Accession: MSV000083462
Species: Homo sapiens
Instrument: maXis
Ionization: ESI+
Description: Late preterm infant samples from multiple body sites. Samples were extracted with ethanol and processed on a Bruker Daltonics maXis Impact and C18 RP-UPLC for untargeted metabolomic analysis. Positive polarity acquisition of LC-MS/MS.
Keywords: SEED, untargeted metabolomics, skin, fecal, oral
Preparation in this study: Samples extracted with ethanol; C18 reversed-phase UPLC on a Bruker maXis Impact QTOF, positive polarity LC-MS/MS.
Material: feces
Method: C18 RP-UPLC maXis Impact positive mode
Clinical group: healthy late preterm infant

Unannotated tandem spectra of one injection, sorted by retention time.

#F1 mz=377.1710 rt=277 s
313.1035	27
295.0923	50
277.0814	9
258.1079	100
215.0279	67
209.0737	11
206.0931	13
197.0880	23
197.0171	41
191.0637	10
179.0060	22
160.9951	9
145.0737	9
105.0361	23

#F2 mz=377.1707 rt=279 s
313.1037	30
295.0925	56
277.0814	10
258.1082	100
215.0278	76
209.0732	13
206.0931	13
197.0883	24
197.0170	46
191.0635	10
179.0056	23
163.0793	27
160.9955	10
105.0358	34

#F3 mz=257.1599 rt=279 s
215.0282	44
197.0162	29
179.0060	18
164.0835	7
163.0795	41
162.1161	26
160.9957	7
144.1053	14
119.0877	5
106.0395	10
105.0715	10
105.0359	100
95.0511	6
85.0305	22

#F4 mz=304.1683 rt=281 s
295.0938	12
287.1230	61
271.1247	11
269.1124	43
247.0902	22
231.0951	27
229.0810	13
217.0778	12
215.0271	100
197.0167	72
191.0631	12
179.0054	28
160.9946	15
105.0351	31

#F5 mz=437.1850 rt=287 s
437.1819	8
435.1704	100
377.1645	15
317.1426	4
235.1377	16
175.1152	10

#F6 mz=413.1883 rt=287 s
291.1781	4
255.2168	5
235.1379	7
189.1178	4
175.1155	10
159.0676	5
150.0660	7
149.0623	100
133.1033	5
131.0885	7
125.0983	5
123.0827	4
109.1025	6
105.0352	11

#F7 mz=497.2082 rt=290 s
497.2077	18
464.2908	9
438.1867	5
437.1862	18
377.1634	13
317.1430	5
262.1179	12
261.1146	100
259.0992	17
243.1509	9
175.1140	8
144.1044	7
126.0238	4

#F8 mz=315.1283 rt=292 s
253.0901	8
210.0657	5
209.0637	36
181.0681	4
153.0724	8
150.0654	9
149.0625	100
105.0353	37

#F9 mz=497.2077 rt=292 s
497.2069	35
438.1892	6
437.1848	27
377.1615	19
351.1684	8
317.1413	10
262.1167	9
261.1140	100
253.2000	6
243.1507	11
235.1362	14
175.1133	11
144.1049	7
133.1034	7

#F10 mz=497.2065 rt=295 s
497.2066	29
438.1881	10
437.1842	27
377.1633	19
351.3120	9
351.1676	15
262.1164	12
261.1138	100
255.2162	9
253.1988	13
175.1153	12
159.1194	8
157.1037	9
133.1024	12

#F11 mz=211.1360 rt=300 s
149.0618	43
106.0390	7
105.0352	100
95.0496	12
77.0406	6

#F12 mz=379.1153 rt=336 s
379.1149	100
197.1298	3
193.1220	6
165.1297	4
150.0616	4
149.0587	9
147.1161	6
133.1011	6
121.0839	3
120.0812	24
109.1012	3
105.0311	4
95.0852	5
81.0714	4

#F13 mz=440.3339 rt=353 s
440.3331	100
438.3162	16
371.2054	9
369.1925	14
353.1956	10
351.1822	9
279.2281	21
261.2181	11
233.0762	8
147.1153	23
144.1005	16
105.0333	9
99.0781	12
85.0272	34

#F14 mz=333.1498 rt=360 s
215.0210	4
150.0618	11
149.0584	100
105.0325	29

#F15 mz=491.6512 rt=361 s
476.1046	8
475.1017	28
389.0869	10
371.0767	12
335.0964	13
334.0938	100
285.0618	10
267.0521	6
215.0208	11
197.0106	7
150.0617	7
149.0584	64
105.0324	40

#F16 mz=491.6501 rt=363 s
476.1039	8
475.1008	28
389.0862	10
371.0761	12
335.0957	12
334.0930	100
285.0610	9
267.0505	6
215.0202	11
197.0101	7
150.0616	6
149.0581	63
105.0321	40

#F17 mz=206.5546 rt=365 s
199.0484	6
198.0143	6
197.0099	96
178.9991	36
160.9890	18
150.9822	14
117.0010	9
106.0377	7
105.0343	100
95.0479	21
77.0377	8

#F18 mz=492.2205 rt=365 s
476.1043	7
475.1001	26
389.0863	11
371.0754	14
335.0943	10
334.0927	100
285.0613	10
267.0509	5
215.0190	12
197.0100	6
150.0610	7
149.0580	63
105.0321	45

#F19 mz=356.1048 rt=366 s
311.0763	6
285.0580	5
215.0209	12
197.0104	10
178.9989	5
150.0604	5
149.0576	100
105.0320	54

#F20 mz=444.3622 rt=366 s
444.3623	100
368.2823	3
367.2796	15
269.1729	3
265.2485	4
144.1000	10
86.0307	3
85.0270	61

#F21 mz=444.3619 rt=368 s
444.3622	100
368.2816	4
367.2794	16
283.1864	3
265.2481	5
144.0994	11
135.1150	3
86.0308	4
85.0272	74

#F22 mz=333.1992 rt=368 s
215.0197	6
197.0105	5
150.0612	11
149.0577	100
105.0319	34

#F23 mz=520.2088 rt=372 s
193.0827	9
150.0614	10
149.0574	100
105.0313	12

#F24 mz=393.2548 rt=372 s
393.2555	100
391.2404	11
374.2218	6
373.2218	14
355.2088	9
335.1862	7
247.0804	6
157.0469	6
144.0963	9
133.0980	6
121.0244	8
107.0822	5
95.0853	6
85.0259	22

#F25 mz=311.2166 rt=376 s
294.2093	19
293.2060	100
275.1958	7
165.1248	5
151.1092	4
149.0571	84
140.9934	4
121.0628	4
107.0834	6
105.0312	33
95.0831	6
95.0477	4
81.0679	4

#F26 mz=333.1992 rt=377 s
247.0829	5
215.0193	6
150.0600	11
149.0570	100
106.0344	4
105.0318	31

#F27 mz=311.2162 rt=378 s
294.2094	14
293.2058	100
275.1968	5
149.0569	30
105.0317	14

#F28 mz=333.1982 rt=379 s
247.0825	4
215.0198	6
150.0610	12
149.0569	100
105.0318	26

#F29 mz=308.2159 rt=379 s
294.2113	7
293.2058	100
290.2063	10
288.1917	5
262.2105	6
193.1377	8
192.1348	46
165.1234	6
164.1040	50
125.0937	6
122.0575	5
107.0835	6
105.0682	7
95.0459	5

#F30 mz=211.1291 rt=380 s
149.0568	52
106.0347	6
105.0316	100
95.0469	13
77.0380	8
